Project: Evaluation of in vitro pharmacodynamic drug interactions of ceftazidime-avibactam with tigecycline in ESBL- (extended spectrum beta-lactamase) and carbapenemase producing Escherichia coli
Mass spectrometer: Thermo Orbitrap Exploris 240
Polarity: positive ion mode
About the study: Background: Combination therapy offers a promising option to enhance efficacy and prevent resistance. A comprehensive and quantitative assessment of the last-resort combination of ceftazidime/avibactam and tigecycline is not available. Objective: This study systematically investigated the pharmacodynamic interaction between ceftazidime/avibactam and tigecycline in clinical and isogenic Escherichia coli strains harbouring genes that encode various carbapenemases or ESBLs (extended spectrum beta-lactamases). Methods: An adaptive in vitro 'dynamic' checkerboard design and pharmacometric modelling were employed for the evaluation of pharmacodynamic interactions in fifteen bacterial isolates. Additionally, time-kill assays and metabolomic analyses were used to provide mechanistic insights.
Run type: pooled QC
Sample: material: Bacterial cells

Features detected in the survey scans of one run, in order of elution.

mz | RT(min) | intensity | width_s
434.275 | 0.73 | 6.4e5 | 6
614.447 | 0.73 | 6.2e5 | 4
658.473 | 0.73 | 6.2e5 | 5
528.410 | 0.73 | 6.1e5 | 5
526.395 | 0.73 | 5.8e5 | 6
355.175 | 0.73 | 5.6e5 | 6
440.358 | 0.73 | 5.6e5 | 6
616.463 | 0.73 | 5.5e5 | 6
702.535 | 0.73 | 5.3e5 | 5
319.284 | 0.73 | 5.3e5 | 8
322.201 | 0.73 | 5.3e5 | 7
299.061 | 0.75 | 1.2e6 | 9
78.024 | 0.75 | 1.2e6 | 9
503.107 | 0.75 | 1.1e6 | 9
716.228 | 0.75 | 8.9e5 | 9
382.280 | 0.75 | 6.7e5 | 5
396.332 | 0.75 | 5.5e5 | 5
415.211 | 0.76 | 4.0e6 | 7
429.089 | 0.76 | 3.0e6 | 9
280.263 | 0.76 | 2.3e6 | 7
268.227 | 0.76 | 1.8e6 | 9
686.181 | 0.76 | 1.2e6 | 9
432.238 | 0.76 | 1.1e6 | 7
667.176 | 0.76 | 9.7e5 | 8
642.210 | 0.76 | 9.7e5 | 10
536.165 | 0.76 | 7.4e5 | 8
610.183 | 0.76 | 6.6e5 | 8
86.249 | 0.76 | 6.2e5 | 7
171.138 | 0.76 | 5.9e5 | 5
760.200 | 0.76 | 5.2e5 | 9
338.341 | 0.78 | 2.7e6 | 7
687.182 | 0.78 | 9.4e5 | 8
334.235 | 0.78 | 6.9e5 | 5
336.251 | 0.78 | 6.8e5 | 5
296.258 | 0.80 | 5.9e6 | 7
387.193 | 0.80 | 3.2e6 | 6
294.242 | 0.80 | 3.1e6 | 6
298.274 | 0.80 | 2.1e6 | 5
298.347 | 0.80 | 2.0e6 | 4
312.253 | 0.80 | 1.6e6 | 6
292.227 | 0.80 | 1.5e6 | 6
313.248 | 0.80 | 1.4e6 | 5
228.196 | 0.80 | 1.3e6 | 8
344.243 | 0.80 | 1.2e6 | 6
316.284 | 0.80 | 1.0e6 | 5
350.230 | 0.80 | 5.7e5 | 5
384.285 | 0.80 | 5.3e5 | 4
299.233 | 0.81 | 2.1e6 | 5
327.191 | 0.81 | 1.8e6 | 4
333.217 | 0.81 | 1.7e6 | 4
347.233 | 0.81 | 1.5e6 | 4
278.248 | 0.81 | 1.2e6 | 4
310.238 | 0.81 | 1.1e6 | 6
314.269 | 0.81 | 1.0e6 | 6
270.315 | 0.81 | 9.9e5 | 7
252.232 | 0.81 | 9.4e5 | 5
341.207 | 0.81 | 9.3e5 | 4
328.248 | 0.81 | 6.6e5 | 5
279.232 | 0.81 | 5.4e5 | 7
340.223 | 0.83 | 6.4e6 | 5
356.254 | 0.83 | 4.5e6 | 4
368.254 | 0.83 | 2.4e6 | 3
325.176 | 0.83 | 1.5e6 | 3
331.201 | 0.83 | 1.4e6 | 4
181.133 | 0.83 | 1.1e6 | 4
420.249 | 0.83 | 9.6e5 | 5
402.238 | 0.83 | 8.0e5 | 4
227.175 | 0.84 | 6.3e6 | 6
213.160 | 0.84 | 5.0e6 | 4
552.338 | 0.84 | 2.7e6 | 3
505.302 | 0.84 | 2.5e6 | 3
354.239 | 0.84 | 2.2e6 | 6
305.186 | 0.84 | 2.2e6 | 5
552.375 | 0.84 | 1.8e6 | 5
261.160 | 0.84 | 1.5e6 | 4
158.117 | 0.84 | 1.4e6 | 11
386.228 | 0.84 | 1.1e6 | 4
425.276 | 0.84 | 9.2e5 | 5
359.181 | 0.84 | 8.8e5 | 4
228.417 | 0.84 | 8.0e5 | 5
301.212 | 0.84 | 7.8e5 | 5
381.214 | 0.84 | 7.7e5 | 5
608.384 | 0.84 | 6.8e5 | 4
370.233 | 0.84 | 6.5e5 | 6
272.205 | 0.84 | 6.5e5 | 5
414.260 | 0.84 | 6.5e5 | 4
315.191 | 0.84 | 5.8e5 | 6
392.254 | 0.86 | 4.4e6 | 4
489.307 | 0.86 | 4.0e6 | 5
257.186 | 0.86 | 3.8e6 | 10
229.100 | 0.86 | 2.0e6 | 9
423.260 | 0.86 | 1.5e6 | 6
346.261 | 0.86 | 1.2e6 | 4
429.271 | 0.86 | 1.2e6 | 8
442.266 | 0.86 | 1.1e6 | 4
193.170 | 0.86 | 1.1e6 | 9
287.196 | 0.86 | 1.0e6 | 6
553.333 | 0.86 | 1.0e6 | 4
553.801 | 0.86 | 9.7e5 | 5
385.281 | 0.86 | 9.4e5 | 3
481.262 | 0.86 | 9.2e5 | 3
612.335 | 0.86 | 8.3e5 | 4
879.455 | 0.86 | 7.4e5 | 4
454.265 | 0.86 | 5.9e5 | 6
400.263 | 0.86 | 5.7e5 | 4
247.144 | 0.86 | 5.5e5 | 12
472.285 | 0.86 | 5.4e5 | 4
100.075 | 0.87 | 4.0e6 | 4
489.237 | 0.87 | 1.2e6 | 9
498.303 | 0.87 | 1.2e6 | 5
369.165 | 0.87 | 1.0e6 | 8
511.287 | 0.87 | 7.7e5 | 7
376.255 | 0.90 | 1.3e6 | 7
303.214 | 0.90 | 1.2e6 | 10
527.282 | 0.90 | 1.1e6 | 8
179.154 | 0.90 | 5.6e5 | 9
118.086 | 0.92 | 5.2e6 | 27
415.255 | 0.92 | 3.4e6 | 14
191.154 | 0.92 | 2.1e6 | 13
411.260 | 0.92 | 2.0e6 | 15
374.228 | 0.92 | 1.9e6 | 15
479.262 | 0.92 | 1.5e6 | 10
440.250 | 0.92 | 1.0e6 | 8
261.127 | 0.92 | 9.4e5 | 11
433.242 | 0.92 | 7.3e5 | 6
586.287 | 0.92 | 6.2e5 | 8
437.236 | 0.92 | 6.0e5 | 11
571.417 | 0.92 | 5.7e5 | 6
519.253 | 0.92 | 5.6e5 | 10
497.271 | 0.94 | 2.7e6 | 8
463.289 | 0.94 | 2.6e6 | 9
371.228 | 0.94 | 1.1e6 | 16
324.192 | 0.94 | 9.8e5 | 12
291.170 | 0.94 | 9.8e5 | 11
243.170 | 0.94 | 5.7e5 | 11
380.158 | 0.94 | 5.2e5 | 6
227.139 | 0.95 | 2.8e6 | 15
479.297 | 0.95 | 1.8e6 | 13
270.192 | 0.95 | 1.6e6 | 14
213.123 | 0.95 | 1.2e6 | 18
321.181 | 0.95 | 1.1e6 | 8
364.184 | 0.95 | 1.0e6 | 8
328.187 | 0.95 | 7.6e5 | 7
243.149 | 0.95 | 6.5e5 | 9
657.417 | 0.95 | 5.4e5 | 12
376.186 | 0.97 | 3.0e6 | 8
255.170 | 0.97 | 2.8e6 | 6
584.328 | 0.97 | 1.7e6 | 5
261.123 | 0.97 | 1.5e6 | 19
259.165 | 0.97 | 1.5e6 | 10
360.192 | 0.97 | 9.0e5 | 23
360.158 | 0.97 | 9.0e5 | 7
201.123 | 0.97 | 8.4e5 | 19
659.470 | 0.98 | 3.2e6 | 11
485.260 | 0.98 | 2.1e6 | 4
340.186 | 0.98 | 1.1e6 | 6
431.250 | 0.98 | 5.6e5 | 14
584.364 | 0.98 | 5.3e5 | 7
355.150 | 0.98 | 5.2e5 | 8
366.236 | 1.00 | 5.9e6 | 10
683.469 | 1.00 | 4.0e6 | 6
382.210 | 1.00 | 3.6e6 | 10
782.537 | 1.00 | 3.4e6 | 5
471.245 | 1.00 | 2.2e6 | 6
709.482 | 1.00 | 2.1e6 | 6
364.220 | 1.00 | 1.8e6 | 10
707.467 | 1.00 | 1.3e6 | 6
780.522 | 1.00 | 1.1e6 | 6
449.273 | 1.00 | 1.1e6 | 8
346.261 | 1.00 | 1.1e6 | 6
380.194 | 1.00 | 1.1e6 | 11
412.223 | 1.00 | 9.8e5 | 6
756.522 | 1.00 | 9.0e5 | 9
225.123 | 1.00 | 8.2e5 | 16
151.123 | 1.00 | 8.1e5 | 16
769.525 | 1.00 | 7.0e5 | 8
183.113 | 1.00 | 7.0e5 | 16
558.328 | 1.00 | 6.6e5 | 6
770.537 | 1.00 | 6.5e5 | 5
585.432 | 1.00 | 6.2e5 | 7
74.060 | 1.00 | 6.1e5 | 68
675.464 | 1.00 | 6.0e5 | 11
570.349 | 1.00 | 5.7e5 | 12
165.138 | 1.00 | 5.2e5 | 14
669.453 | 1.01 | 6.1e6 | 6
588.432 | 1.01 | 5.1e6 | 5
332.218 | 1.01 | 4.2e6 | 19
510.328 | 1.01 | 4.0e6 | 7
289.154 | 1.01 | 3.6e6 | 5
586.380 | 1.01 | 3.3e6 | 7
657.454 | 1.01 | 3.2e6 | 9
181.097 | 1.01 | 2.8e6 | 24
376.223 | 1.01 | 2.6e6 | 6
360.213 | 1.01 | 2.6e6 | 13
318.202 | 1.01 | 2.2e6 | 15
461.273 | 1.01 | 2.1e6 | 14
120.081 | 1.01 | 1.5e6 | 25
350.174 | 1.01 | 1.5e6 | 18
754.506 | 1.01 | 1.2e6 | 7
247.111 | 1.01 | 1.2e6 | 12
